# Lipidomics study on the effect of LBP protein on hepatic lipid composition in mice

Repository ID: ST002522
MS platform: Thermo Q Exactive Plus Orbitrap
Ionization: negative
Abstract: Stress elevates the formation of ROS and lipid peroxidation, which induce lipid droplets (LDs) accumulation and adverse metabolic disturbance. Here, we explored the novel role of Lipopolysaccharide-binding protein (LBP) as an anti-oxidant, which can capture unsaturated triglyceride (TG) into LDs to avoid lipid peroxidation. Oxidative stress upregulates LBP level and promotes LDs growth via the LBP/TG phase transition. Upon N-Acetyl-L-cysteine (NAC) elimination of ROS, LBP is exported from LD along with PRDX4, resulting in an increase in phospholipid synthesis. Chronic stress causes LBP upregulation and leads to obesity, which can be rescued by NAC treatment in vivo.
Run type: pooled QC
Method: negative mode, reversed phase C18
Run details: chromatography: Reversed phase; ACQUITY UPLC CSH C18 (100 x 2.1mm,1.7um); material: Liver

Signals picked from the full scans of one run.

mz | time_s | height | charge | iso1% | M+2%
738.5397 | 660 | 9.5e4 | - | - | -
220.6548 | 660 | 7.8e4 | - | - | -
316.7368 | 662 | 9.5e5 | - | - | -
1538.1065 | 662 | 4.2e5 | 1 | 113 | -
898.5089 | 662 | 3.8e5 | 1 | 59 | -
972.5128 | 662 | 3.3e5 | 1 | 56 | -
826.5090 | 662 | 3.1e5 | - | - | -
914.4814 | 662 | 2.6e5 | 1 | 53 | -
746.5461 | 662 | 2.5e5 | 1 | 56 | -
1560.0897 | 662 | 1.9e5 | - | - | -
966.4951 | 662 | 1.8e5 | 1 | 70 | -
853.5239 | 662 | 1.7e5 | - | - | -
1580.1537 | 662 | 1.3e5 | - | - | -
247.8079 | 662 | 1.3e5 | - | - | -
828.5097 | 662 | 1.2e5 | - | - | -
1042.5935 | 662 | 1.0e5 | - | - | -
924.5895 | 663 | 5.7e5 | 1 | 64 | 20
870.6180 | 663 | 4.1e5 | 1 | 49 | -
865.5764 | 663 | 3.3e5 | - | - | -
866.5161 | 663 | 1.9e5 | 1 | 57 | -
992.5765 | 663 | 1.7e5 | - | - | -
982.4695 | 663 | 1.3e5 | 1 | 42 | -
626.5336 | 663 | 1.1e5 | - | - | -
1468.8817 | 665 | 4.1e5 | - | - | -
891.5916 | 665 | 2.3e5 | 1 | 55 | -
1521.1015 | 665 | 2.1e5 | 1 | 59 | -
798.5231 | 665 | 2.1e5 | 1 | 49 | -
390.8679 | 665 | 1.1e5 | - | - | -
1159.7128 | 666 | 6.3e5 | 1 | 67 | 27
318.7350 | 666 | 4.4e5 | - | - | -
1502.0884 | 666 | 3.4e5 | - | - | -
880.4966 | 666 | 2.9e5 | 1 | 64 | -
896.4675 | 666 | 2.5e5 | 1 | 57 | -
1209.7272 | 666 | 2.0e5 | 1 | 61 | -
1456.8787 | 666 | 1.9e5 | 1 | 81 | -
864.5175 | 666 | 1.8e5 | - | - | -
937.4728 | 666 | 1.6e5 | - | - | -
1525.0699 | 666 | 1.6e5 | - | - | -
505.3293 | 666 | 1.1e5 | - | - | -
232.9299 | 666 | 1.1e5 | - | - | -
521.4909 | 666 | 8.1e4 | - | - | -
910.6384 | 666 | 7.9e4 | - | - | -
813.5383 | 666 | 7.8e4 | - | - | -
1550.1003 | 666 | 7.6e4 | - | - | -
390.9041 | 666 | 7.3e4 | - | - | -
760.5820 | 666 | 7.3e4 | - | - | -
1181.6952 | 666 | 7.1e4 | 1 | 77 | -
239.0907 | 666 | 7.0e4 | - | - | -
844.5431 | 667 | 6.7e5 | 1 | 41 | -
916.5251 | 667 | 5.6e5 | 1 | 43 | 9
954.5011 | 667 | 3.1e5 | 1 | 51 | -
808.4994 | 667 | 3.0e5 | 1 | 40 | -
1532.0977 | 667 | 2.7e5 | 1 | 99 | 52
948.4824 | 667 | 2.1e5 | - | - | -
824.5381 | 667 | 1.9e5 | 1 | 33 | -
865.5233 | 667 | 1.8e5 | - | - | -
910.5080 | 667 | 1.7e5 | 1 | 56 | -
984.5111 | 667 | 1.6e5 | - | - | -
912.5285 | 667 | 1.5e5 | 1 | 48 | -
894.5363 | 667 | 1.1e5 | - | - | -
926.4812 | 667 | 1.0e5 | - | - | -
1528.1039 | 667 | 1.0e5 | - | - | -
1022.4883 | 667 | 9.6e4 | - | - | -
932.5055 | 667 | 8.7e4 | - | - | -
622.5386 | 667 | 7.5e4 | - | - | -
786.6031 | 669 | 2.9e5 | 1 | 43 | -
725.5537 | 669 | 2.0e5 | - | - | -
819.6332 | 669 | 1.1e5 | - | - | -
903.5076 | 669 | 8.0e4 | - | - | -
333.1332 | 669 | 7.7e4 | - | - | -
838.5075 | 669 | 7.1e4 | - | - | -
686.5693 | 670 | 5.2e5 | 1 | 44 | -
818.5669 | 670 | 4.9e5 | 1 | 50 | -
794.5278 | 670 | 2.0e5 | - | - | -
740.6012 | 670 | 1.3e5 | - | - | -
942.5615 | 671 | 8.1e5 | 1 | 53 | 13
796.5588 | 671 | 3.6e5 | 1 | 50 | 42
1010.5484 | 671 | 2.4e5 | - | - | -
936.5457 | 671 | 2.0e5 | - | - | -
215.0188 | 671 | 1.7e5 | - | - | -
394.8880 | 671 | 1.5e5 | - | - | -
214.9984 | 671 | 1.1e5 | - | - | -
230.9540 | 671 | 1.1e5 | - | - | -
210.9478 | 671 | 8.4e4 | - | - | -
201.6467 | 673 | 2.7e5 | - | - | -
1036.5664 | 673 | 2.0e5 | 1 | 51 | -
894.6161 | 673 | 1.8e5 | - | - | -
201.8976 | 673 | 1.3e5 | - | - | -
1569.1732 | 673 | 1.2e5 | - | - | -
201.6527 | 673 | 1.2e5 | - | - | -
891.5635 | 673 | 9.3e4 | - | - | -
892.6128 | 674 | 3.7e5 | - | - | -
705.5092 | 674 | 1.9e5 | - | - | -
941.6099 | 674 | 1.8e5 | - | - | -
1594.1888 | 674 | 1.7e5 | 1 | 105 | -
989.6933 | 674 | 1.3e5 | - | - | -
770.6173 | 674 | 9.6e4 | - | - | -
537.4854 | 675 | 6.4e5 | 1 | 40 | -
1207.7103 | 675 | 3.6e5 | 1 | 60 | -
939.6006 | 675 | 1.7e5 | - | - | -
793.5950 | 675 | 1.4e5 | - | - | -
970.5851 | 675 | 1.3e5 | - | - | -
699.4741 | 675 | 8.8e4 | - | - | -
962.6738 | 677 | 3.6e5 | - | - | -
743.6007 | 677 | 2.2e5 | 1 | 73 | -
200.9059 | 677 | 2.0e5 | - | - | -
1617.2463 | 677 | 1.8e5 | 1 | 124 | -
201.1570 | 677 | 8.8e4 | - | - | -
822.5749 | 678 | 7.6e5 | 1 | 45 | 36
208.4013 | 678 | 5.8e5 | - | - | -
772.5835 | 678 | 5.1e5 | 1 | 49 | -
208.1568 | 678 | 5.0e5 | 2 | 13 | -
1591.2278 | 678 | 4.7e5 | 1 | 95 | 53
844.5814 | 678 | 3.9e5 | 1 | 48 | -
962.5593 | 678 | 3.3e5 | 1 | 62 | -
208.4076 | 678 | 2.6e5 | - | - | -
978.5309 | 678 | 2.4e5 | 1 | 57 | -
1688.1932 | 678 | 2.3e5 | 1 | 139 | 72
914.5102 | 678 | 2.2e5 | - | - | -
884.5651 | 678 | 1.7e5 | - | - | -
917.5721 | 678 | 1.6e5 | - | - | -
1659.2161 | 678 | 1.5e5 | 1 | 86 | -
1046.5209 | 678 | 9.7e4 | - | - | -
200.9116 | 678 | 9.5e4 | - | - | -
241.0236 | 678 | 9.3e4 | - | - | -
1019.5327 | 678 | 9.0e4 | - | - | -
207.0645 | 678 | 7.4e4 | - | - | -
908.6341 | 680 | 7.5e5 | 1 | 62 | 20
968.5776 | 680 | 6.3e5 | 1 | 63 | -
788.5544 | 680 | 3.3e5 | 1 | 40 | -
1582.1667 | 680 | 2.8e5 | 1 | 103 | -
301.5447 | 680 | 2.2e5 | - | - | -
842.5864 | 680 | 1.7e5 | 1 | 64 | -
890.5590 | 680 | 1.6e5 | - | - | -
1500.9050 | 680 | 1.5e5 | 1 | 89 | -
946.5809 | 680 | 1.4e5 | - | - | -
801.5883 | 680 | 1.1e5 | - | - | -
1030.5494 | 680 | 1.1e5 | 1 | 52 | -
225.1477 | 680 | 8.6e4 | - | - | -
1646.2179 | 680 | 8.3e4 | - | - | -
764.5561 | 681 | 4.3e5 | 1 | 61 | -
220.6545 | 681 | 1.0e5 | - | - | -
1643.2570 | 681 | 9.4e4 | - | - | -
950.6062 | 682 | 7.1e5 | 1 | 60 | -
886.5520 | 682 | 5.1e5 | 1 | 50 | -
931.5462 | 682 | 1.0e5 | - | - | -
924.5238 | 682 | 9.6e4 | - | - | -
824.6141 | 682 | 8.5e4 | - | - | -
598.5391 | 684 | 1.8e5 | - | - | -
904.5247 | 684 | 1.6e5 | - | - | -
816.5712 | 684 | 1.6e5 | 1 | 59 | -
1018.5921 | 684 | 1.6e5 | - | - | -
845.6261 | 684 | 1.6e5 | - | - | -
213.9138 | 684 | 1.3e5 | - | - | -
986.6249 | 684 | 9.0e4 | - | - | -
614.5156 | 685 | 6.8e5 | 1 | 39 | -
206.9709 | 685 | 5.6e5 | - | - | -
836.5376 | 685 | 5.6e5 | 1 | 51 | -
991.6308 | 685 | 3.1e5 | 1 | 56 | -
722.5456 | 685 | 2.9e5 | 1 | 31 | -
816.6156 | 685 | 1.6e5 | 1 | 51 | -
1025.1582 | 685 | 1.5e5 | 1 | 81 | 79
842.6254 | 685 | 1.2e5 | - | - | -
221.0229 | 685 | 1.2e5 | - | - | -
1059.6196 | 685 | 9.9e4 | - | - | -
965.6141 | 686 | 5.1e5 | 1 | 56 | -
1062.5804 | 686 | 1.9e5 | - | - | -
1033.6037 | 686 | 1.8e5 | 1 | 63 | -
934.6497 | 686 | 1.3e5 | - | - | -
760.5605 | 686 | 1.2e5 | - | - | -
876.6149 | 686 | 1.0e5 | - | - | -
207.4100 | 686 | 1.0e5 | - | - | -
959.6002 | 686 | 9.1e4 | - | - | -
881.6021 | 686 | 8.2e4 | - | - | -
769.6188 | 686 | 7.8e4 | - | - | -
866.5858 | 686 | 7.4e4 | - | - | -
361.1611 | 686 | 7.4e4 | - | - | -
740.6017 | 688 | 2.9e5 | - | - | -
819.6122 | 688 | 2.0e5 | - | - | -
215.0201 | 688 | 1.7e5 | - | - | -
239.9012 | 688 | 1.5e5 | - | - | -
582.4712 | 688 | 1.0e5 | - | - | -
301.5377 | 688 | 1.0e5 | - | - | -
902.5092 | 688 | 8.4e4 | - | - | -
700.4763 | 688 | 7.1e4 | - | - | -
563.5015 | 689 | 5.4e5 | 1 | 31 | -
394.8881 | 689 | 4.1e5 | - | - | -
868.6418 | 689 | 2.0e5 | 1 | 43 | -
258.9141 | 689 | 1.3e5 | - | - | -
810.6124 | 689 | 1.3e5 | - | - | -
362.9387 | 689 | 1.0e5 | - | - | -
637.5020 | 690 | 5.3e5 | 1 | 39 | -
890.6238 | 690 | 4.5e5 | 1 | 48 | -
796.5416 | 690 | 4.3e5 | 1 | 42 | -
627.4732 | 690 | 4.0e5 | 1 | 38 | -
680.5110 | 690 | 2.6e5 | - | - | -
952.6222 | 690 | 2.0e5 | - | - | -
326.9012 | 690 | 1.9e5 | - | - | -
1233.7244 | 690 | 1.7e5 | 1 | 67 | 33
790.5727 | 690 | 1.6e5 | 1 | 41 | -
